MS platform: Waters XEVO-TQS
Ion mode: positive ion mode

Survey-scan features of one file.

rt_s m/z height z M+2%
311 459.775 2.6e7 - -
312 103.580 7.8e7 - -
314 759.403 2.6e7 - -
335 734.376 2.6e7 - -
340 759.467 2.6e7 - -
345 734.120 5.1e7 - -
345 734.184 4.8e7 - -
345 408.821 4.1e7 - -
345 694.564 2.9e7 - -
346 734.312 3.2e7 - -
347 734.248 3.9e7 - -
351 535.693 2.7e7 - -
356 832.754 2.7e7 - -
356 831.602 2.6e7 - -
362 409.525 2.8e7 - -
369 714.534 2.8e7 - -
370 535.821 2.7e7 - -
377 694.692 2.6e7 - -
381 131.622 3.1e7 - -
381 513.801 2.9e7 - -
383 535.949 3.0e7 - -
383 832.818 2.8e7 - -
384 832.690 2.7e7 - -
385 132.390 2.6e7 - -
386 132.070 4.7e7 - -
386 132.262 4.5e7 - -
387 131.750 4.1e7 - -
387 132.326 4.0e7 - -
388 131.942 4.9e7 - -
388 131.878 4.7e7 - -
388 131.686 3.9e7 - -
389 131.814 4.5e7 - -
389 831.666 2.8e7 - -
391 408.885 4.1e7 - -
393 759.467 2.7e7 - -
394 759.403 2.7e7 - -
395 409.333 4.3e7 - -
395 408.757 3.5e7 - -
395 515.850 3.0e7 - -
397 409.205 4.7e7 - -
399 409.013 4.9e7 - -
399 409.077 4.7e7 - -
399 409.269 4.4e7 - -
399 408.949 4.4e7 - -
399 409.397 4.2e7 - -
399 408.693 3.0e7 - -
402 487.685 3.3e7 - -
402 832.818 2.7e7 - -
403 409.461 3.6e7 - -
405 459.775 3.1e7 - -
408 832.562 2.8e7 - -
411 612.377 2.8e7 - -
412 832.946 2.7e7 - -
417 240.330 2.7e7 - -
418 535.757 2.7e7 - -
419 536.205 2.9e7 - -
420 125.988 1.3e8 - -
420 125.924 1.3e8 - -
423 536.013 3.1e7 - -
424 126.052 1.3e8 - -
424 125.796 1.3e8 - -
425 126.116 1.3e8 - -
426 125.860 1.3e8 - -
427 125.924 1.3e8 - -
429 125.732 1.3e8 - -
431 126.180 1.3e8 - -
431 125.796 1.3e8 - -
432 125.924 1.3e8 - -
432 536.141 2.9e7 - -
433 125.604 1.3e8 - -
434 125.668 1.3e8 - -
436 126.244 1.3e8 - -
436 240.202 5.3e7 - -
439 240.266 4.5e7 - -
439 239.625 3.5e7 - -
440 125.540 1.3e8 - -
440 239.946 5.7e7 - -
440 240.138 5.6e7 - -
440 239.882 5.5e7 - -
440 240.074 5.4e7 - -
440 239.818 5.2e7 - -
440 239.754 4.8e7 - -
440 239.689 3.7e7 - -
440 240.330 3.5e7 - -
441 240.010 5.5e7 - -
443 125.412 4.8e7 - -
448 214.914 1.3e8 - -
448 214.850 1.3e8 - -
448 255.886 1.3e8 - -
449 215.106 1.3e8 - -
449 214.978 1.3e8 - -
449 214.786 1.3e8 - -
449 214.722 1.3e8 - -
449 215.042 1.3e8 - -
449 256.078 1.3e8 - -
449 256.014 1.3e8 - -
449 255.950 1.3e8 - -
449 255.758 1.3e8 - -
449 255.630 1.3e8 - -
449 255.822 1.3e8 - -
450 214.658 1.3e8 - -
450 214.594 1.3e8 - -
450 256.142 1.3e8 - -
450 255.694 1.3e8 - -
450 255.566 1.3e8 - -
453 214.530 1.3e8 - -
455 255.502 1.3e8 - -
455 126.308 1.3e8 - -
455 81.683 5.9e7 - -
455 81.619 5.8e7 - -
455 81.171 5.0e7 - -
456 215.170 1.3e8 - -
456 98.202 7.5e7 - -
456 245.643 4.6e7 - -
457 215.234 1.3e8 - -
457 98.138 8.7e7 - -
457 166.898 8.4e7 - -
457 97.753 8.3e7 - -
457 215.298 8.2e7 - -
457 166.834 8.0e7 - -
457 166.642 7.2e7 - -
458 97.945 8.4e7 - -
458 167.026 8.3e7 - -
458 97.817 8.3e7 - -
458 166.578 6.4e7 - -
458 98.266 5.7e7 - -
458 394.930 5.6e7 - -
458 214.338 5.5e7 - -
458 166.514 5.4e7 - -
458 81.107 4.8e7 - -
458 474.306 4.7e7 - -
458 81.811 4.4e7 - -
458 97.497 4.4e7 - -
459 214.402 1.3e8 - -
459 98.074 8.7e7 - -
459 344.294 7.6e7 - -
459 256.334 6.8e7 - -
459 97.625 6.7e7 - -
459 394.866 5.7e7 - -
459 81.491 5.7e7 - -
459 394.738 5.4e7 - -
459 394.418 4.9e7 - -
459 394.994 4.8e7 - -
459 167.346 4.0e7 - -
459 334.948 3.6e7 - -
460 214.466 1.3e8 - -
460 474.754 6.0e7 - -
460 474.882 5.7e7 - -
460 394.674 5.7e7 - -
460 474.946 5.3e7 - -
460 245.771 5.2e7 - -
460 246.027 4.9e7 - -
460 256.398 4.3e7 - -
460 395.058 4.1e7 - -
460 245.515 4.1e7 - -
460 474.242 4.0e7 - -
460 245.451 3.7e7 - -
460 515.786 3.4e7 - -
461 256.206 1.3e8 - -
461 344.934 1.3e8 - -
461 344.678 1.3e8 - -
461 344.870 1.3e8 - -
461 344.806 1.3e8 - -
461 344.998 1.3e8 - -
461 345.126 1.1e8 - -
461 98.009 8.9e7 - -
461 97.881 8.3e7 - -
461 167.090 8.1e7 - -
461 474.626 6.5e7 - -
461 474.690 6.1e7 - -
461 81.555 6.0e7 - -
461 474.498 5.8e7 - -
461 81.299 5.6e7 - -
461 245.899 5.4e7 - -
461 475.010 4.7e7 - -
461 215.362 3.9e7 - -
461 485.828 3.6e7 - -
463 255.438 1.3e8 - -
463 344.614 1.3e8 - -
463 344.742 1.3e8 - -
463 256.270 1.2e8 - -
463 344.422 1.1e8 - -
463 344.358 1.0e8 - -
463 166.962 8.4e7 - -
463 167.218 8.3e7 - -
463 166.770 7.9e7 - -
463 166.706 7.8e7 - -
463 97.689 7.1e7 - -
463 97.561 5.9e7 - -
463 394.802 5.7e7 - -
463 394.610 5.5e7 - -
463 394.546 5.4e7 - -
463 81.363 5.4e7 - -
463 394.482 5.0e7 - -
463 760.043 3.5e7 - -
464 126.308 1.3e8 - -
464 125.476 1.3e8 - -
464 255.374 8.7e7 - -
464 125.412 6.6e7 - -
464 474.562 6.1e7 - -
